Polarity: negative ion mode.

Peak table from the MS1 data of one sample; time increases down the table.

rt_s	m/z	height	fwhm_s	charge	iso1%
714	200.862	1.7e1	6	-	-
714	118.936	1.5e1	4	-	-
714	143.991	6.1e0	4	-	-
714	685.487	2.5e1	4	-	-
714	162.987	1.2e1	4	-	-
714	287.779	1.1e1	6	-	-
715	145.933	2.0e1	18	-	-
715	262.857	8.1e0	5	-	-
715	101.940	1.4e1	5	-	-
715	311.166	1.3e1	3	-	-
716	134.990	1.2e1	5	-	-
716	171.873	6.1e0	5	-	-
717	118.017	6.1e0	3	-	-
718	183.015	1.1e1	11	-	-
718	109.942	5.1e0	9	-	-
719	144.924	3.3e1	4	-	-
720	134.897	1.8e1	6	-	-
720	174.870	1.4e1	6	-	-
720	821.474	1.1e1	8	-	-
720	127.940	8.4e0	6	-	-
720	123.903	5.1e0	8	-	-
721	815.504	1.4e1	4	-	-
721	113.926	7.1e0	10	-	-
722	114.939	2.3e1	10	-	-
722	311.171	1.9e1	11	-	-
722	112.990	9.1e0	10	-	-
723	707.468	1.8e1	5	-	-
723	118.996	9.1e0	6	-	-
723	819.458	4.8e1	21	-	-
723	125.932	3.3e1	41	-	-
723	134.990	1.1e1	5	-	-
723	190.937	6.7e0	7	-	-
724	100.935	6.3e1	90	-	-
724	146.939	1.4e1	4	-	-
724	216.863	1.4e1	4	-	-
724	189.868	9.1e0	4	-	-
724	307.866	5.1e0	3	-	-
725	113.932	6.1e0	5	-	-
725	128.934	6.1e0	4	-	-
726	118.933	1.4e1	4	-	-
726	218.877	7.1e0	5	-	-
726	837.475	7.1e0	10	-	-
726	705.447	1.3e1	8	-	-
726	815.531	1.3e1	5	-	-
726	103.920	7.5e0	5	-	-
727	101.941	1.3e1	4	-	-
727	110.951	6.3e0	5	-	-
727	144.925	4.6e1	14	-	-
727	200.865	1.4e1	4	-	-
727	773.455	6.1e0	3	-	-
728	199.855	1.6e1	5	-	-
728	1009.518	1.3e1	5	-	-
728	142.936	9.5e0	2	-	-
728	113.927	9.4e0	8	-	-
728	129.943	5.1e0	6	-	-
729	173.874	1.7e1	9	-	-
729	134.896	1.6e1	10	-	-
729	101.934	1.8e1	6	-	-
730	206.971	1.9e1	3	-	-
730	162.985	1.6e1	15	-	-
730	118.934	1.2e1	3	-	-
731	820.473	2.2e1	5	-	-
731	187.854	7.1e0	5	-	-
731	831.494	7.1e0	4	-	-
731	837.493	5.1e0	2	-	-
732	119.000	9.1e0	6	-	-
732	102.949	3.5e1	24	-	-
733	118.993	1.8e1	8	-	-
733	815.490	1.6e1	6	-	-
733	174.869	1.4e1	6	-	-
734	741.470	1.2e1	10	-	-
734	445.238	2.1e1	5	-	-
734	773.421	6.1e0	4	-	-
735	109.937	4.1e0	5	-	-
735	190.924	7.9e0	8	-	-
736	125.932	3.5e1	16	-	-
736	178.978	9.1e0	9	-	-
736	743.499	8.1e0	4	-	-
736	187.865	6.1e0	5	-	-
737	485.288	2.2e1	6	-	-
737	486.286	1.1e1	4	-	-
737	147.899	5.1e0	4	-	-
738	162.986	1.9e1	6	-	-
738	218.869	6.1e0	5	-	-
738	112.988	1.3e1	3	-	-
738	127.931	9.1e0	8	-	-
738	465.348	6.1e0	6	-	-
739	103.923	8.1e0	5	-	-
740	134.990	1.2e1	6	-	-
740	817.500	6.1e0	4	-	-
740	707.473	1.4e1	4	-	-
740	200.863	1.0e1	5	-	-
741	686.480	1.8e1	6	-	-
741	173.926	7.8e0	6	-	-
741	820.458	3.8e1	11	1	32
741	815.502	1.7e1	5	-	-
741	190.866	4.2e0	5	-	-
742	144.926	3.5e1	6	-	-
742	118.996	9.9e0	11	-	-
742	161.919	6.1e0	3	-	-
743	685.490	2.9e1	6	-	-
743	297.245	7.1e0	5	-	-
744	114.938	2.6e1	11	-	-
744	200.863	1.2e1	4	-	-
745	173.877	1.1e1	4	-	-
745	206.975	1.9e1	9	-	-
745	134.992	1.3e1	4	-	-
745	112.994	9.1e0	4	-	-
746	199.859	1.9e1	7	-	-
746	741.460	9.0e0	5	-	-
747	144.925	3.0e1	4	-	-
747	134.898	1.7e1	2	-	-
747	176.860	5.1e0	4	-	-
748	174.870	8.2e0	5	-	-
748	113.931	1.2e1	6	-	-
748	198.863	6.1e0	3	-	-
749	485.292	2.5e1	7	-	-
749	102.954	2.0e1	6	-	-
749	708.494	1.1e1	5	-	-
749	175.872	8.1e0	3	-	-
750	137.012	3.1e1	14	-	-
750	837.479	1.4e1	4	-	-
750	145.933	1.6e1	10	-	-
750	160.905	8.1e0	9	-	-
751	134.897	1.3e1	3	-	-
751	136.890	1.1e1	4	-	-
751	311.167	3.5e1	5	-	-
751	344.850	1.2e1	4	-	-
752	445.238	4.2e1	3	-	-
752	272.794	1.7e1	5	-	-
752	199.860	1.6e1	6	-	-
753	126.938	8.4e0	4	-	-
753	103.919	8.1e0	4	-	-
753	109.941	6.1e0	6	-	-
755	445.244	3.8e1	4	-	-
755	134.896	1.3e1	4	-	-
755	113.929	7.1e0	5	-	-
755	485.288	4.3e1	6	-	-
755	162.988	1.2e1	3	-	-
755	200.864	1.1e1	5	-	-
755	190.926	8.1e0	7	-	-
756	146.939	1.2e1	5	-	-
756	270.873	5.1e0	4	-	-
756	101.938	1.6e1	7	-	-
756	708.464	1.2e1	3	-	-
756	216.851	1.1e1	5	-	-
756	313.178	5.1e0	6	-	-
757	705.452	1.6e1	5	-	-
757	593.181	5.1e0	3	-	-
757	175.873	4.5e0	7	-	-
758	125.931	3.4e1	27	-	-
758	162.980	1.4e1	2	-	-
759	136.893	1.2e1	5	-	-
759	706.453	1.0e1	4	-	-
759	279.162	7.1e0	3	-	-
760	137.009	2.7e1	6	-	-
760	118.929	1.5e1	3	-	-
760	198.874	6.1e0	3	-	-
760	429.804	4.3e0	4	-	-
761	101.936	1.4e1	4	-	-
761	118.991	1.3e1	8	-	-
761	743.489	1.1e1	3	-	-
761	476.190	9.1e0	8	-	-
762	146.943	1.2e1	5	-	-
762	187.983	6.1e0	7	-	-
762	154.949	8.1e0	8	-	-
763	837.477	1.2e1	3	-	-
763	189.862	7.1e0	3	-	-
763	168.988	5.1e0	4	-	-
763	485.282	4.8e1	4	-	-
763	118.996	1.4e1	5	-	-
763	173.874	9.1e0	3	-	-
764	102.948	2.5e1	2	-	-
764	123.904	7.1e0	4	-	-
764	112.986	1.3e1	5	-	-
765	705.482	1.9e1	5	-	-
765	274.808	5.1e0	4	-	-
765	481.264	1.6e1	4	-	-
766	137.011	2.7e1	18	-	-
766	199.855	1.9e1	5	-	-
766	815.486	1.6e1	5	-	-
766	112.993	9.9e0	6	-	-
766	169.871	4.4e0	6	-	-
767	144.926	4.1e1	55	-	-
767	126.934	7.1e0	6	-	-
767	743.486	1.5e1	6	-	-
767	270.865	1.0e1	4	-	-
768	206.976	1.8e1	6	-	-
768	837.489	1.5e1	4	-	-
768	172.869	1.5e1	11	-	-
768	146.933	1.2e1	3	-	-
768	178.981	7.1e0	4	-	-
768	713.151	5.1e0	4	-	-
769	311.176	4.9e1	13	-	-
769	103.923	7.1e0	7	-	-
769	157.930	6.1e0	4	-	-
769	789.505	4.1e0	3	-	-
769	685.490	3.2e1	4	-	-
769	838.495	9.1e0	9	-	-
769	183.858	4.5e0	3	-	-
